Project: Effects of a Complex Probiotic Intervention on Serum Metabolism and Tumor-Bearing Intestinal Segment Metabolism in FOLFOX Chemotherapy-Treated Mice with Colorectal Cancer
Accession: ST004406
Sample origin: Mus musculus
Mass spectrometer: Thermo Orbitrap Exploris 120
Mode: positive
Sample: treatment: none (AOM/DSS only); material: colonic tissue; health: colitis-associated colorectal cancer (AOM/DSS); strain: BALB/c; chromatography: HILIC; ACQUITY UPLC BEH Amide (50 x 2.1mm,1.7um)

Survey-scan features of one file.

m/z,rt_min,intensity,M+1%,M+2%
592.372,0.26,3.4e6,-,-
654.566,0.26,3.0e6,-,-
684.555,0.26,3.0e6,-,-
641.512,0.26,2.8e6,-,-
624.520,0.26,2.7e6,-,-
706.597,0.26,2.7e6,-,-
615.497,0.26,2.6e6,-,-
620.403,0.26,2.6e6,-,-
639.496,0.26,2.5e6,-,-
538.519,0.27,6.7e7,37,8
536.503,0.27,2.4e7,38,-
502.316,0.27,2.3e7,33,23
520.508,0.27,2.3e7,36,-
338.341,0.27,2.2e7,-,-
530.347,0.27,2.2e7,35,16
646.613,0.27,1.5e7,49,-
485.289,0.27,1.1e7,33,-
648.628,0.27,9.0e6,44,12
564.535,0.27,8.1e6,43,-
518.493,0.27,7.3e6,-,-
418.176,0.27,7.2e6,-,-
610.540,0.27,6.0e6,-,-
340.230,0.27,5.6e6,18,-
393.286,0.27,5.4e6,-,-
608.524,0.27,4.7e6,-,-
592.566,0.27,4.6e6,-,-
620.597,0.27,4.0e6,-,-
579.224,0.27,3.9e6,-,-
655.468,0.27,3.9e6,42,-
566.550,0.27,3.6e6,-,-
644.597,0.27,3.5e6,-,-
657.484,0.27,3.3e6,38,-
628.602,0.27,2.8e6,-,-
296.258,0.28,8.9e6,-,-
298.274,0.28,6.3e6,-,-
884.543,0.28,6.1e6,-,-
352.321,0.28,6.1e6,-,-
280.263,0.28,5.9e6,-,-
336.326,0.28,4.8e6,-,-
424.363,0.28,4.4e6,24,-
